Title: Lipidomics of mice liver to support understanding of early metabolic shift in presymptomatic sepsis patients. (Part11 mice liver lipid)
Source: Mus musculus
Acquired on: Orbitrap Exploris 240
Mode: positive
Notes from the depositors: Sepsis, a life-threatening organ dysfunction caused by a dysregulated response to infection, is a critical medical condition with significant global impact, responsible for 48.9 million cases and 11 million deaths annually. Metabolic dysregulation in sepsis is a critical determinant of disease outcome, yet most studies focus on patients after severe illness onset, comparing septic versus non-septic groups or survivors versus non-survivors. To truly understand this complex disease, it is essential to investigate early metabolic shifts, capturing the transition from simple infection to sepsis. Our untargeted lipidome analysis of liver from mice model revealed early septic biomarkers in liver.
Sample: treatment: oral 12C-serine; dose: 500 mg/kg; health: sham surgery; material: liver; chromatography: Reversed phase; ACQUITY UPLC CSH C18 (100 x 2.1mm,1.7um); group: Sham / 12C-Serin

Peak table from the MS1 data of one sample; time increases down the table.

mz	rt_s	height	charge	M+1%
952.706	342	1.4e5	-	-
812.522	343	1.1e6	1	59
203.086	343	5.7e5	-	-
806.495	343	2.3e5	-	-
496.421	343	1.7e5	-	-
331.248	343	1.7e5	-	-
283.175	343	1.5e5	-	-
846.459	343	1.5e5	-	-
752.521	343	9.4e5	1	49
818.510	343	6.5e5	1	56
857.514	343	2.9e5	1	62
714.214	343	2.9e5	1	57
827.540	343	2.5e5	-	-
868.440	343	2.2e5	-	-
304.300	343	1.9e5	-	-
531.408	343	1.8e5	-	-
731.033	343	1.7e5	-	-
864.508	344	2.8e5	-	-
864.231	344	2.5e5	-	-
835.597	344	1.8e5	-	-
719.038	344	1.7e5	-	-
768.493	344	1.7e5	-	-
239.149	344	1.6e5	-	-
742.244	345	7.9e5	1	73
836.199	345	6.9e5	1	83
865.230	345	2.3e5	1	76
848.517	345	1.9e5	-	-
557.457	345	3.2e5	1	41
826.536	345	2.9e5	-	-
597.449	345	1.8e5	-	-
912.197	349	9.9e5	1	80
968.260	349	5.4e5	1	97
915.196	349	4.3e5	1	50
954.244	349	2.0e5	1	82
940.228	349	7.8e5	1	75
689.559	349	5.6e5	1	42
445.368	349	1.5e5	1	36
810.528	350	3.9e5	1	49
654.247	351	4.9e5	1	53
220.935	351	1.7e5	-	-
371.101	352	3.9e5	1	39
861.549	352	3.0e5	1	60
601.519	352	2.6e5	1	47
899.497	352	1.5e5	-	-
878.575	353	1.2e6	1	49
774.897	353	1.7e5	-	-
883.531	354	2.4e5	1	70
733.800	354	1.6e5	-	-
517.902	355	2.8e5	2	45
972.389	355	1.4e5	-	-
814.535	355	2.6e5	-	-
734.051	355	1.9e5	-	-
767.558	355	1.9e5	-	-
775.525	356	2.6e5	-	-
350.254	356	1.8e5	-	-
785.107	356	1.8e5	-	-
840.507	357	7.6e5	1	56
397.754	357	3.4e5	2	60
779.037	357	2.2e5	-	-
898.481	357	2.0e5	-	-
805.229	357	1.9e5	-	-
228.105	357	1.8e5	-	-
558.421	357	1.8e5	-	-
762.180	357	1.3e6	-	-
908.493	357	3.7e5	1	58
876.503	357	2.9e5	-	-
783.109	357	2.7e5	-	-
468.390	357	2.4e5	-	-
992.740	357	1.8e5	-	-
806.226	357	1.6e5	-	-
830.481	357	1.6e5	-	-
794.510	358	1.5e6	1	42
763.181	358	1.1e6	1	68
790.212	358	8.5e5	1	72
912.514	358	5.4e5	-	-
757.485	358	3.9e5	-	-
940.512	358	3.4e5	1	55
970.464	358	2.3e5	-	-
804.226	358	2.3e5	-	-
914.516	358	2.3e5	1	89
462.733	358	2.0e5	-	-
892.468	358	1.5e5	-	-
593.157	359	3.0e5	-	-
274.274	359	2.4e5	-	-
863.510	359	2.3e5	-	-
557.455	360	3.4e5	-	-
620.524	360	2.6e5	-	-
836.494	360	2.5e5	-	-
597.449	360	2.2e5	-	-
232.928	360	1.7e5	-	-
754.537	361	2.6e5	-	-
716.438	361	1.5e5	-	-
344.228	361	1.5e5	-	-
913.524	362	3.8e5	-	-
438.379	362	2.5e5	-	-
890.521	362	9.4e5	1	55
896.539	362	6.5e5	1	66
810.504	362	6.5e5	-	-
886.509	362	4.4e5	-	-
422.762	362	4.3e5	-	-
